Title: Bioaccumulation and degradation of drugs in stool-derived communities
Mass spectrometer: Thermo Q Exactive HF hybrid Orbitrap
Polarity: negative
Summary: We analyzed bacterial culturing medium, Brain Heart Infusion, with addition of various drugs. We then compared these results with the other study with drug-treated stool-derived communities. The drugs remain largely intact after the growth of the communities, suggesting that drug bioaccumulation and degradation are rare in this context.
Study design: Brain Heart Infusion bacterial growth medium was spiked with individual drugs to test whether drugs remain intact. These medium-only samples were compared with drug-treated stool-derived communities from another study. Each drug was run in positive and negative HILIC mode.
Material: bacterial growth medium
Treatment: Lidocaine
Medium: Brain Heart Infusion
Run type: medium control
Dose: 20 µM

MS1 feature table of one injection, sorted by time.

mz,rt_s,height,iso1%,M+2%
334.177,136,4.6e5,-,-
221.033,136,4.6e5,-,-
423.181,136,4.5e5,-,-
316.151,136,4.4e5,-,-
320.102,136,4.3e5,-,-
164.002,136,4.2e5,-,-
239.044,136,3.9e5,-,-
491.215,136,3.7e5,-,-
212.056,136,3.6e5,-,-
309.109,136,3.6e5,-,-
257.114,136,3.4e5,-,-
322.117,136,3.4e5,-,-
162.847,136,3.3e5,-,-
183.082,136,3.2e5,-,-
247.076,136,3.2e5,-,-
462.246,136,3.1e5,-,-
159.029,136,3.0e5,-,-
449.181,136,3.0e5,-,-
174.839,136,2.8e5,-,-
322.098,136,2.8e5,-,-
386.157,136,2.7e5,-,-
425.193,136,2.7e5,-,-
112.040,136,2.4e5,-,-
285.157,136,2.2e5,-,-
202.072,136,2.2e5,-,-
328.152,136,2.1e5,-,-
256.059,136,2.0e5,-,-
146.045,136,1.8e5,-,-
443.288,136,1.6e5,-,-
247.039,136,1.6e5,-,-
479.265,136,1.5e5,-,-
414.181,136,1.3e5,-,-
373.189,136,1.3e5,-,-
215.067,136,9.3e5,-,-
252.057,136,7.5e5,-,-
466.231,136,4.4e5,-,-
231.932,136,4.1e5,-,-
442.231,136,3.6e5,-,-
495.205,136,2.7e5,-,-
352.128,136,2.6e5,-,-
360.178,136,1.8e5,-,-
102.019,136,1.6e5,-,-
314.209,137,1.1e6,-,-
421.204,137,1.0e6,-,-
68.995,137,8.1e5,-,-
350.948,137,4.2e5,-,-
457.163,137,4.1e5,-,-
252.112,137,4.0e5,-,-
293.140,137,3.7e5,-,-
196.072,137,2.5e5,-,-
415.202,137,2.3e5,-,-
95.809,137,2.2e5,-,-
364.185,137,1.9e5,-,-
415.257,137,1.3e5,-,-
379.163,137,5.8e5,-,-
120.927,137,5.6e5,-,-
216.135,137,5.2e5,-,-
253.094,137,2.9e5,-,-
95.807,137,2.8e5,-,-
222.088,137,2.2e5,-,-
406.118,137,1.2e6,-,-
445.129,137,1.1e6,-,-
238.004,137,1.0e6,-,-
184.072,137,7.3e5,-,-
344.135,137,7.1e5,-,-
316.140,137,6.4e5,-,-
360.977,137,5.0e5,-,-
210.077,137,4.6e5,-,-
116.050,137,4.1e5,-,-
407.173,137,3.8e5,-,-
208.114,137,3.3e5,-,-
240.001,137,3.3e5,-,-
249.088,137,3.1e5,-,-
316.021,137,2.8e5,-,-
321.966,137,2.6e5,-,-
236.104,137,2.1e5,-,-
467.192,138,1.3e6,20,-
241.038,138,6.4e5,-,-
454.967,138,5.9e5,-,-
490.079,138,5.0e5,-,-
451.069,138,4.8e5,-,-
325.000,138,3.9e5,-,-
165.068,138,3.9e5,-,-
551.320,138,3.8e5,35,-
535.030,138,3.4e5,-,-
405.927,138,3.1e5,-,-
88.040,138,2.6e5,-,-
551.153,138,2.4e5,-,-
62.008,138,2.1e5,-,-
62.009,138,2.1e5,-,-
543.190,138,1.8e5,-,-
291.146,138,1.5e6,18,-
417.226,138,1.0e6,30,-
499.918,138,8.0e5,-,-
397.246,138,7.6e5,17,-
242.078,138,4.8e5,-,-
288.084,138,4.5e5,-,-
333.122,138,4.3e5,-,-
238.131,138,4.2e5,-,-
410.170,138,3.4e5,-,-
501.916,138,2.8e5,-,-
667.841,138,2.4e5,-,-
538.929,138,2.4e5,-,-
342.178,138,2.3e5,-,-
618.991,138,2.2e5,-,-
215.087,138,1.8e5,-,-
384.155,138,1.8e5,-,-
144.045,138,1.8e5,-,-
431.230,139,6.0e5,23,-
337.152,139,4.4e5,-,-
583.879,139,3.4e5,-,-
257.162,139,3.4e5,-,-
288.851,139,2.0e5,-,-
454.777,139,1.8e5,-,-
300.135,139,1.6e5,-,-
464.805,139,1.4e6,8,35
291.099,139,9.9e5,17,-
548.767,139,9.7e5,-,-
409.184,139,5.5e5,-,-
632.729,139,4.8e5,-,-
716.691,139,2.2e5,-,-
538.738,139,1.7e5,-,-
718.689,139,1.6e5,-,-
540.736,139,1.6e5,-,-
456.775,139,1.4e5,-,-
551.894,139,1.4e5,-,-
363.179,139,1.0e6,-,-
381.972,139,7.3e5,-,-
247.112,139,6.9e5,11,-
425.205,139,6.0e5,21,-
298.010,139,5.6e5,-,-
465.933,139,4.8e5,-,-
170.057,139,4.6e5,-,-
550.765,139,3.7e5,-,-
549.895,139,3.6e5,-,-
633.856,139,3.1e5,-,-
370.815,139,3.0e5,-,-
634.726,139,2.7e5,-,-
345.086,139,2.3e5,-,-
131.084,139,2.1e5,-,-
375.060,139,1.8e5,-,-
153.032,139,1.7e5,-,-
383.970,139,1.6e5,-,-
467.931,139,1.4e5,-,-
279.084,139,1.3e5,-,-
800.652,139,1.3e5,-,-
261.125,140,1.4e6,16,-
299.138,140,9.0e5,-,-
200.067,140,5.2e5,-,-
224.115,140,3.5e5,-,-
439.220,140,2.2e5,-,-
372.813,140,1.9e5,-,-
211.082,140,1.8e5,-,-
282.156,140,1.4e5,-,-
243.171,140,1.3e5,-,-
197.066,140,7.4e5,-,-
243.062,140,6.3e5,-,-
429.218,140,5.1e5,23,-
468.148,140,2.7e5,-,-
176.092,140,2.0e5,-,-
318.158,141,1.2e6,-,-
311.102,141,1.1e6,14,-
332.165,141,4.9e5,-,-
364.163,141,4.3e5,-,-
196.947,141,3.0e5,-,-
395.063,141,2.3e5,-,-
377.112,141,1.4e5,-,-
141.066,141,1.3e5,-,-
479.025,141,1.3e5,-,-
310.151,141,9.7e5,-,-
333.178,141,5.2e5,-,-
287.173,141,4.2e5,-,-
237.099,141,3.4e5,-,-
228.088,141,1.5e5,-,-
379.209,141,1.3e5,-,-
293.151,142,7.3e5,16,-
560.276,142,6.2e5,-,-
185.045,142,4.6e5,-,-
389.194,142,1.9e5,-,-
172.097,142,1.5e5,-,-
546.291,142,1.5e5,-,-
616.245,142,1.4e5,-,-
357.215,142,6.2e5,18,-
480.257,142,4.3e5,32,-
362.176,142,4.0e5,-,-
210.125,142,3.5e5,-,-
263.117,142,2.4e5,-,-
228.137,142,1.9e5,-,-
421.222,142,1.8e5,-,-
629.331,142,1.8e5,-,-
134.053,142,1.7e5,-,-
279.099,142,1.6e5,-,-
477.284,142,1.4e5,-,-
232.119,142,1.3e5,-,-
527.248,142,9.6e5,31,-
265.989,142,8.1e5,-,-
360.131,142,7.0e5,19,22
101.024,142,6.4e5,-,-
229.083,142,6.2e5,-,-
201.088,142,5.5e5,-,-
210.088,142,5.4e5,-,-
364.188,142,5.2e5,24,-
336.170,142,5.2e5,-,-
348.160,142,5.0e5,11,-
401.241,142,4.6e5,-,-
448.231,142,4.1e5,-,-
61.987,142,4.0e5,-,-
361.107,142,4.0e5,11,-
377.194,142,3.6e5,-,-
267.986,142,3.6e5,-,-
172.061,142,3.0e5,-,-
128.071,142,3.0e5,-,-
275.089,142,3.0e5,-,-
334.178,142,2.8e5,-,-
242.052,142,2.3e5,-,-
338.167,142,2.3e5,-,-
399.188,142,2.2e5,-,-
194.012,142,2.2e5,-,-
385.246,142,2.1e5,-,-
94.994,142,2.1e5,-,-
389.183,142,2.0e5,-,-
180.899,142,2.0e5,-,-
355.163,142,1.9e5,-,-
424.122,142,1.8e5,-,-
218.103,142,1.8e5,-,-
260.071,142,1.7e5,-,-
366.180,142,1.7e5,-,-
454.268,142,1.7e5,-,-
94.980,142,1.7e5,-,-
415.256,142,1.7e5,-,-
346.162,142,1.6e5,-,-
289.141,142,1.6e5,-,-
136.076,142,1.6e5,-,-
140.985,142,1.5e5,-,-
206.057,142,1.4e5,-,-
461.241,142,1.4e5,49,-
231.992,142,1.3e5,-,-
687.421,142,1.3e5,-,-
284.125,143,1.5e6,12,-
113.024,143,1.3e6,-,-
266.088,143,9.2e5,9,-
256.059,143,7.1e5,-,-
254.067,143,7.0e5,18,-
143.034,143,6.2e5,-,-
366.046,143,5.3e5,-,-
189.040,143,5.2e5,-,-
406.105,143,4.6e5,-,-
350.172,143,4.6e5,-,-
491.194,143,4.1e5,-,-
354.126,143,4.0e5,-,-
360.100,143,3.9e5,-,-
131.034,143,3.3e5,-,-
220.083,143,3.3e5,-,-
284.071,143,3.0e5,-,-
371.230,143,2.9e5,-,-
272.125,143,2.9e5,-,-
356.138,143,2.6e5,-,-
235.072,143,2.6e5,-,-
537.305,143,2.6e5,-,-
258.056,143,2.5e5,-,-
317.021,143,2.2e5,-,-
240.099,143,2.2e5,-,-
352.165,143,2.1e5,-,-
174.077,143,1.9e5,-,-
274.023,143,1.7e5,-,-
245.097,143,1.6e5,-,-
286.141,143,1.4e5,-,-
296.099,143,8.6e5,9,-
364.128,143,5.5e5,15,24
201.124,143,5.4e5,-,-
545.284,143,5.3e5,-,-
283.069,143,3.4e5,-,-
501.305,143,2.7e5,-,-
395.168,143,2.6e5,-,-
231.098,143,2.2e5,-,-
427.257,143,2.1e5,-,-
74.024,143,1.9e5,-,-
211.072,143,1.9e5,-,-
159.029,143,1.8e5,-,-
615.316,143,1.7e5,-,-
429.272,143,1.6e5,-,-
243.146,143,1.5e5,-,-
445.170,143,1.3e5,-,-
427.176,144,1.3e6,18,-
174.040,144,1.1e6,-,-
356.183,144,7.6e5,15,-
279.135,144,7.3e5,19,-
551.284,144,7.3e5,29,-
393.200,144,5.2e5,-,-
819.428,144,5.0e5,36,-
241.094,144,4.8e5,-,-
273.089,144,4.5e5,-,-
399.164,144,4.0e5,-,-
313.114,144,3.8e5,-,-
387.150,144,3.7e5,-,-
453.236,144,3.6e5,-,-
324.193,144,3.0e5,-,-
440.252,144,1.8e5,-,-
246.088,144,1.6e5,-,-
521.277,144,1.6e5,-,-
452.216,144,1.4e5,-,-
264.055,144,1.3e5,-,-
188.056,144,8.2e5,-,-
534.297,144,4.1e5,-,-
367.154,144,2.9e5,-,-
298.177,144,2.8e5,-,-
137.986,144,2.7e5,-,-
525.305,144,1.6e5,-,-
420.236,144,1.4e5,-,-
152.048,144,1.4e5,-,-
120.037,145,1.1e6,-,-
226.131,145,6.4e5,-,-
400.170,145,1.3e6,15,-
573.362,145,1.1e6,29,-
502.325,145,9.3e5,31,-
190.928,145,7.1e5,-,-
146.938,145,4.2e5,-,-
157.061,145,4.0e5,-,-
417.199,145,3.1e5,-,-
329.134,145,2.0e5,-,-
514.325,145,1.9e5,-,-
253.120,145,1.5e5,-,-
310.078,145,9.6e5,14,-
728.346,145,9.3e5,39,-
219.044,145,7.8e5,-,-
633.326,145,4.4e5,40,-
447.247,145,3.6e5,-,-
335.183,145,3.4e5,-,-
368.120,145,2.3e5,-,-
399.108,145,2.2e5,-,-
100.003,145,1.8e5,-,-
374.087,145,1.7e5,-,-
337.126,145,1.7e5,-,-
71.545,145,1.4e5,-,-
71.544,145,1.4e5,-,-
202.072,146,5.4e5,-,-
349.173,146,2.9e5,-,-
232.083,146,2.5e5,-,-
126.055,146,1.7e5,-,-
369.214,146,1.4e5,-,-
328.107,146,1.3e6,18,-
387.225,146,9.5e5,26,-
146.045,146,8.9e5,-,-
448.231,146,7.7e5,28,-
98.024,146,4.1e5,-,-
241.083,146,4.0e5,-,-
369.178,146,3.9e5,-,-
343.199,146,3.8e5,21,-
294.053,146,3.5e5,-,-
367.106,146,3.4e5,-,-
201.051,146,3.4e5,-,-
370.136,146,3.3e5,-,-
516.250,146,3.3e5,27,-
275.089,146,3.2e5,-,-
513.304,146,2.8e5,-,-
74.024,146,2.4e5,-,-
237.099,146,2.2e5,-,-
326.109,146,2.0e5,-,-
484.278,146,1.9e5,-,-
272.125,146,1.9e5,-,-
185.093,146,1.8e5,-,-
469.230,146,1.6e5,-,-
260.078,146,1.6e5,-,-
419.208,146,1.6e5,-,-
836.433,146,1.6e5,-,-
478.242,146,1.4e5,-,-
421.147,146,1.3e5,-,-
179.001,146,1.3e5,-,-
287.125,147,1.1e6,12,-
293.974,147,1.0e6,-,-
259.049,147,8.8e5,-,-
355.163,147,8.6e5,15,-
301.141,147,8.0e5,12,-
61.987,147,7.8e5,-,-
302.136,147,6.6e5,-,-
277.119,147,6.2e5,20,-
351.060,147,4.6e5,-,-
176.002,147,4.3e5,-,-
335.073,147,4.3e5,-,-
397.020,147,3.6e5,-,-
274.120,147,3.5e5,-,-
274.093,147,3.2e5,-,-
371.230,147,2.6e5,-,-
471.283,147,2.5e5,-,-
429.199,147,2.5e5,-,-
193.073,147,2.4e5,-,-
793.412,147,2.4e5,-,-
273.110,147,2.3e5,-,-
170.045,147,2.2e5,-,-
492.257,147,2.2e5,-,-
218.067,147,2.1e5,-,-
294.083,147,2.1e5,-,-
243.099,147,2.0e5,-,-
387.061,147,2.0e5,-,-
284.045,147,2.0e5,-,-
442.267,147,1.9e5,-,-
287.968,147,1.9e5,-,-
356.066,147,1.9e5,-,-
283.946,147,1.9e5,-,-
132.867,147,1.8e5,-,-
